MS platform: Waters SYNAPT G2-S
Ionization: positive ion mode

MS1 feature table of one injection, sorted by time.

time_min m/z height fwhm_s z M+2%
10.82 311.165 3.4e2 20 - -
10.82 126.075 3.1e2 10 - -
10.83 169.046 3.3e2 11 - -
10.83 277.115 2.9e2 11 - -
10.83 526.423 2.9e2 17 - -
10.85 506.212 4.7e2 5 - -
10.85 275.089 4.1e2 9 - -
10.85 225.094 4.0e2 12 - -
10.85 397.137 3.7e2 23 - -
10.85 307.038 3.3e2 13 - -
10.87 306.043 5.4e2 19 - -
10.87 600.459 4.5e2 23 - -
10.87 268.259 4.1e2 22 - -
10.87 345.112 3.7e2 9 - -
10.87 353.211 2.9e2 40 - -
10.89 135.078 3.6e2 31 - -
10.89 455.137 3.5e2 19 - -
10.90 276.104 4.7e2 19 - -
10.90 273.073 3.7e2 29 - -
10.90 388.119 3.3e2 18 - -
10.94 762.214 5.3e2 6 - -
10.94 361.121 4.0e2 12 - -
10.94 603.270 3.6e2 20 - -
10.94 348.085 3.5e2 9 - -
10.94 214.086 3.4e2 5 - -
10.94 306.056 3.1e2 11 - -
10.95 331.095 4.0e2 26 - -
10.95 378.188 4.0e2 34 - -
10.95 516.534 3.2e2 10 - -
10.95 416.128 2.9e2 17 - -
10.97 461.199 5.0e2 30 - -
10.97 691.585 4.4e2 27 - -
10.97 332.059 4.1e2 29 - -
10.97 475.128 3.2e2 14 - -
10.97 375.209 3.1e2 7 - -
10.99 263.096 3.9e2 8 - -
10.99 493.224 3.8e2 12 - -
10.99 359.235 3.3e2 55 - -
11.01 345.110 4.8e2 27 - -
11.01 236.087 4.4e2 18 - -
11.01 372.105 3.9e2 9 - -
11.01 333.054 3.7e2 49 - -
11.01 166.084 3.4e2 38 - -
11.01 251.038 2.8e2 6 - -
11.02 199.105 5.6e2 9 - -
11.05 230.246 5.7e2 12 - -
11.05 404.096 5.3e2 10 - -
11.05 695.618 3.5e2 16 - -
11.05 390.158 3.3e2 10 - -
11.05 211.093 2.9e2 11 - -
11.07 122.058 3.7e2 94 - -
11.07 277.114 3.0e2 10 - -
11.09 417.159 4.1e2 12 - -
11.09 416.149 3.5e2 18 - -
11.10 308.182 4.1e2 46 - -
11.10 361.063 3.3e2 14 - -
11.10 666.580 3.3e2 12 - -
11.10 217.102 3.2e2 6 - -
11.10 151.113 3.0e2 9 - -
11.10 180.061 2.9e2 12 - -
11.12 301.065 2.9e2 5 - -
11.14 712.371 5.0e2 7 2 -
11.14 302.041 4.9e2 11 - -
11.14 295.168 3.7e2 14 - -
11.14 550.245 3.6e2 50 - -
11.14 530.519 3.0e2 12 - -
11.14 464.220 2.9e2 10 - -
11.15 363.308 4.4e2 13 - -
11.15 361.116 4.0e2 6 - -
11.15 444.173 3.4e2 15 - -
11.15 225.141 2.9e2 20 - -
11.17 268.260 4.6e2 20 - -
11.17 687.203 4.3e2 9 - -
11.17 395.117 2.8e2 6 - -
11.19 116.069 4.4e2 64 - -
11.19 147.009 3.7e2 13 - -
11.19 186.071 3.3e2 8 - -
11.19 409.176 3.2e2 8 - -
11.21 577.245 3.8e2 10 - -
11.21 292.118 3.7e2 15 - -
11.21 559.235 3.3e2 17 - -
11.21 260.091 3.0e2 31 - -
11.22 644.482 4.2e2 57 - -
11.22 206.080 4.0e2 18 - -
11.22 341.013 3.5e2 29 - -
11.22 397.136 3.3e2 29 - -
11.22 349.323 3.2e2 17 - -
11.22 422.187 3.0e2 9 - -
11.24 158.948 3.9e2 50 - -
11.26 236.089 4.1e2 7 - -
11.26 393.240 3.5e2 7 - -
11.26 432.153 3.5e2 18 - -
11.26 263.097 3.4e2 10 - -
11.26 429.088 3.4e2 6 - -
11.26 252.121 3.1e2 27 - -
11.26 415.077 2.9e2 16 - -
11.27 272.092 4.4e2 12 - -
11.27 306.043 3.6e2 23 - -
11.27 295.172 3.1e2 9 - -
11.29 546.391 3.1e2 29 - -
11.29 280.114 2.8e2 13 - -
11.32 291.082 5.5e2 10 - -
11.32 164.089 5.4e2 41 - -
11.32 603.273 4.3e2 44 - -
11.32 471.113 4.1e2 18 - -
11.32 365.107 3.8e2 21 - -
11.32 243.131 3.6e2 40 - -
11.32 185.060 3.5e2 64 - -
11.32 313.154 3.3e2 22 - -
11.32 351.087 3.1e2 20 - -
11.32 114.090 3.1e2 13 - -
11.32 570.450 3.0e2 6 - -
11.34 329.102 5.0e2 17 - -
11.34 299.105 4.2e2 42 - -
11.34 306.052 2.8e2 12 - -
11.35 738.612 4.8e2 39 - -
11.35 843.379 4.1e2 24 - -
11.35 399.352 3.8e2 25 - -
11.35 376.352 3.2e2 23 - -
11.35 277.070 3.1e2 6 - -
11.37 170.079 3.1e2 8 - -
11.37 320.111 3.1e2 18 - -
11.39 390.162 2.9e2 7 - -
11.41 352.119 5.9e2 9 - -
11.41 312.084 3.7e2 12 - -
11.41 401.207 3.0e2 6 - -
11.42 479.209 5.2e2 64 - -
11.42 333.057 3.9e2 21 - -
11.42 357.093 3.3e2 5 - -
11.42 506.208 3.0e2 16 - -
11.42 674.311 3.0e2 14 - -
11.44 613.174 5.7e2 26 - -
11.44 665.580 3.6e2 8 - -
11.44 313.067 3.5e2 35 - -
11.46 247.037 3.7e2 72 - -
11.46 269.298 3.2e2 11 - -
11.47 277.116 3.0e2 9 - -
11.49 792.658 4.0e2 35 - -
11.49 404.204 3.5e2 41 - -
11.51 291.086 3.8e2 11 - -
11.51 460.473 3.2e2 9 - -
11.51 303.100 3.2e2 19 - -
11.53 706.842 4.0e2 8 - -
11.53 374.336 3.7e2 25 - -
11.53 577.244 3.6e2 17 - -
11.53 311.166 3.4e2 25 - -
11.53 233.044 3.0e2 23 - -
11.54 455.139 4.2e2 35 - -
11.54 745.344 3.9e2 45 - -
11.54 309.039 3.1e2 8 - -
11.56 295.171 3.4e2 8 - -
11.59 701.308 4.3e2 7 - -
11.59 706.317 3.5e2 19 - -
11.59 719.316 3.3e2 9 - -
11.59 399.102 3.2e2 14 - -
11.59 837.225 3.0e2 6 - -
11.61 316.086 5.9e2 16 - -
11.61 388.116 4.3e2 23 - -
11.61 432.102 4.1e2 33 - -
11.61 401.137 4.0e2 14 - -
11.61 260.090 3.8e2 22 - -
11.61 217.102 3.3e2 34 - -
11.61 343.290 3.0e2 21 - -
11.61 351.151 2.8e2 6 - -
11.62 580.288 3.9e2 13 - -
11.62 291.066 3.8e2 30 - -
11.62 475.129 3.7e2 30 - -
11.62 294.141 3.5e2 9 - -
11.62 429.236 3.4e2 20 - -
11.62 690.358 3.2e2 16 - -
11.64 572.227 4.8e2 28 - -
11.64 416.126 3.9e2 8 - -
11.64 251.096 3.2e2 14 - -
11.64 227.180 3.0e2 26 - -
11.66 253.114 4.4e2 11 - -
11.66 407.330 4.1e2 68 - -
11.66 526.422 4.0e2 20 - -
11.66 305.112 3.5e2 28 - -
11.66 136.060 3.0e2 71 - -
11.67 316.077 5.9e2 16 - -
11.67 361.138 4.5e2 13 - -
11.67 417.163 4.1e2 25 - -
11.67 166.084 3.5e2 29 - -
11.67 489.314 3.3e2 18 - -
11.69 559.234 4.9e2 26 - -
11.69 303.100 4.8e2 55 - -
11.69 355.065 4.7e2 59 - -
11.69 329.098 4.5e2 29 - -
11.69 670.262 4.1e2 43 - -
11.69 599.230 4.0e2 7 - -
11.69 435.172 3.6e2 17 - -
11.69 280.114 3.4e2 22 - -
11.69 349.324 3.3e2 21 - -
11.69 345.109 3.1e2 7 - -
11.71 532.237 5.3e2 22 - -
11.71 474.131 5.0e2 19 - -
11.71 304.081 4.6e2 35 - -
11.71 225.093 4.4e2 12 - -
11.71 615.200 4.0e2 104 - -
11.71 674.305 3.8e2 49 - -
11.71 365.104 3.7e2 33 - -
11.71 648.283 3.7e2 12 - -
11.71 363.161 3.3e2 8 - -
11.71 147.009 3.1e2 16 - -
11.71 407.182 3.1e2 12 - -
11.73 265.023 5.4e2 34 - -
11.73 361.086 4.8e2 13 - -
11.73 269.300 4.7e2 19 - -
11.73 401.115 3.8e2 5 - -
11.73 237.070 3.5e2 34 - -
11.73 588.201 3.4e2 39 - -
11.73 405.096 3.2e2 6 - -
11.73 182.985 3.0e2 23 - -
11.73 333.092 2.8e2 9 - -
11.74 180.100 5.9e2 51 - -
11.74 190.105 5.3e2 25 - -
11.74 319.126 4.2e2 34 - -
11.74 482.397 4.0e2 19 - -
11.74 319.077 3.7e2 23 - -
11.74 277.115 3.7e2 9 - -
11.74 163.073 3.7e2 48 - -
11.74 334.066 3.4e2 14 - -
11.74 372.104 3.2e2 9 - -
11.74 268.260 3.1e2 45 - -
11.76 190.141 5.1e2 13 - -
11.76 206.080 3.4e2 13 - -
11.76 518.166 3.2e2 16 - -
11.76 444.171 3.1e2 8 - -
11.78 322.163 4.9e2 30 - -
11.78 349.132 4.1e2 18 - -
11.78 273.074 3.8e2 10 - -
11.78 502.194 3.2e2 5 - -
11.78 363.366 3.2e2 11 - -
11.79 335.135 6.0e2 23 - -
11.79 691.589 5.1e2 28 - -
11.79 651.555 4.2e2 36 - -
11.79 263.096 4.2e2 18 - -
11.79 331.094 4.1e2 27 - -
11.79 374.335 3.2e2 6 - -
11.79 816.379 3.1e2 14 - -
11.79 307.040 3.0e2 18 - -
11.81 470.131 5.7e2 9 - -
11.81 364.136 4.8e2 22 - -
11.81 318.094 4.6e2 14 - -
11.81 305.062 4.6e2 19 - -
11.81 169.047 4.5e2 27 - -
11.81 474.181 4.2e2 38 - -
11.81 572.224 4.1e2 11 - -
11.81 357.101 3.6e2 10 - -
11.81 761.392 3.2e2 19 - -
11.81 490.153 3.1e2 15 - -
11.81 345.114 3.0e2 11 - -
11.83 295.172 3.4e2 32 - -
11.83 643.262 3.0e2 11 - -
11.86 765.631 4.6e2 36 - -
11.86 666.580 4.4e2 13 - -
11.86 353.213 3.0e2 21 - -
11.89 447.134 5.0e2 7 - -
11.89 474.130 3.8e2 9 3 -
11.89 482.397 2.9e2 24 - -
11.89 424.196 2.8e2 9 - -
11.91 316.086 5.7e2 9 - -
11.91 247.036 3.8e2 18 - -
11.91 423.158 3.2e2 10 - -
11.91 196.876 2.9e2 10 - -
11.91 366.155 2.9e2 23 - -
11.91 416.128 2.9e2 11 - -
11.93 311.130 4.9e2 13 - -
11.93 372.103 3.8e2 31 - -
11.93 528.506 2.9e2 30 - -
11.94 217.101 3.6e2 5 - -
11.96 435.171 4.0e2 26 - -
11.96 335.336 3.9e2 14 - -
11.98 431.163 4.8e2 10 - -
11.99 376.352 3.2e2 24 - -
11.99 232.094 3.2e2 9 - -
11.99 144.100 3.0e2 10 - -
12.01 378.092 4.1e2 40 - -
12.01 147.009 4.0e2 16 - -
12.01 688.511 3.1e2 18 - -
12.03 364.139 3.9e2 8 - -
12.03 460.472 3.1e2 24 - -
12.03 388.116 3.1e2 8 - -
12.03 837.217 3.0e2 13 - -
12.03 745.346 3.0e2 17 - -
12.05 332.182 4.7e2 10 - -
12.06 328.153 3.7e2 12 - -
12.08 272.091 6.0e2 52 - -
12.08 373.067 5.6e2 13 - -
12.08 461.199 3.6e2 5 - -
12.08 797.412 3.2e2 6 - -
12.08 294.140 3.2e2 12 - -
12.08 252.120 3.0e2 11 - -
12.13 532.231 3.6e2 18 - -
12.13 292.119 3.5e2 23 - -
12.13 792.666 3.4e2 8 - -
12.14 329.101 5.5e2 48 - -
12.14 572.226 4.8e2 43 - -
12.14 691.582 4.1e2 13 - -
12.14 378.091 4.0e2 8 - -
12.14 415.076 4.0e2 49 - -
12.14 792.654 3.7e2 9 - -
12.14 526.424 3.3e2 21 - -
12.16 416.127 3.5e2 39 - -
12.16 471.172 3.4e2 12 - -
12.16 706.329 2.8e2 23 - -
12.18 439.167 5.5e2 10 - -
12.18 448.132 4.7e2 15 - -
12.18 317.079 3.6e2 27 - -
12.18 280.113 3.6e2 14 - -
12.18 327.198 3.2e2 16 - -
12.19 404.204 3.6e2 25 - -
12.19 475.127 3.5e2 26 - -
12.19 231.027 3.4e2 11 - -
12.19 378.189 3.1e2 33 - -
12.21 688.187 5.0e2 25 - -
12.21 471.114 3.7e2 20 - -
12.21 630.271 3.7e2 64 - -
12.23 305.062 5.6e2 13 - -
12.23 357.094 5.2e2 13 - -
12.23 455.138 3.7e2 47 - -
12.23 349.132 3.6e2 47 - -
12.23 799.238 3.4e2 11 - -
12.23 339.117 3.4e2 6 - -
12.23 432.101 3.2e2 16 - -
12.23 671.316 3.2e2 11 - -
12.25 506.208 3.9e2 27 - -
12.25 190.141 3.8e2 69 - -
12.25 603.272 3.7e2 21 - -
12.25 345.111 3.6e2 16 - -
12.25 559.232 3.2e2 27 - -
12.26 301.068 4.4e2 17 - -
12.26 253.115 4.2e2 29 - -
12.26 263.097 4.1e2 23 - -
12.26 742.356 4.0e2 7 - -
12.26 429.233 3.9e2 46 - -
12.26 364.137 3.9e2 52 - -
12.26 260.090 3.8e2 45 - -
12.26 422.187 3.3e2 8 - -
12.26 171.056 3.0e2 18 - -
12.26 329.041 3.0e2 6 - -
12.26 122.058 3.0e2 32 - -
12.28 313.154 5.0e2 13 - -
12.28 414.158 4.9e2 10 - -
12.28 306.056 4.7e2 25 - -
12.28 399.099 4.0e2 18 - -
12.28 172.040 3.7e2 35 - -
12.28 251.097 3.4e2 19 - -
12.30 312.082 3.7e2 24 - -
12.30 772.342 3.6e2 32 - -
12.30 296.127 3.0e2 28 - -
12.30 848.404 2.9e2 5 - -
12.31 311.164 4.8e2 5 - -
12.31 299.105 4.5e2 21 - -
12.31 297.139 3.8e2 18 - -
12.31 435.173 3.7e2 9 - -
12.31 796.908 3.5e2 11 - -
12.31 261.126 3.4e2 9 - -
12.31 706.342 3.3e2 30 - -
12.33 468.381 5.3e2 5 - -
12.33 280.115 4.1e2 5 - -
12.33 328.352 4.0e2 64 - -
12.33 674.306 3.5e2 10 - -
12.33 644.486 3.3e2 14 - -
12.33 397.135 3.0e2 26 - -
12.35 405.096 4.9e2 54 - -
12.35 332.182 4.7e2 13 - -
12.35 588.200 4.4e2 16 - -
12.35 347.069 4.4e2 27 - -
12.35 550.245 3.6e2 14 - -
12.35 460.472 3.3e2 11 - -
12.37 417.160 5.7e2 23 - -
12.37 373.064 5.5e2 16 - -
12.37 319.125 5.3e2 47 - -
12.37 600.459 4.7e2 51 - -
12.37 792.659 4.0e2 24 - -
12.37 423.159 3.8e2 13 - -
12.37 285.085 3.5e2 18 - -
12.37 391.147 3.0e2 12 - -
12.39 348.082 5.4e2 14 - -
12.39 302.041 4.5e2 25 - -
12.39 305.058 3.8e2 8 - -
12.39 236.090 3.6e2 12 - -
12.39 681.570 3.0e2 21 - -
12.39 415.076 2.9e2 24 - -
12.41 283.085 5.3e2 22 - -
12.41 319.076 4.8e2 14 - -
12.41 432.103 3.8e2 28 - -
12.41 402.403 3.0e2 37 - -
12.43 190.104 5.8e2 30 - -
12.43 306.304 4.8e2 15 - -
12.43 400.077 4.2e2 54 - -
12.43 390.164 3.0e2 30 - -
12.45 309.143 4.9e2 119 - -
12.45 706.317 3.9e2 27 - -
12.45 365.108 2.9e2 9 - -
12.45 233.044 2.9e2 13 - -
12.46 506.270 5.1e2 90 - -
12.46 277.112 4.3e2 30 - -
12.46 252.122 3.1e2 10 - -
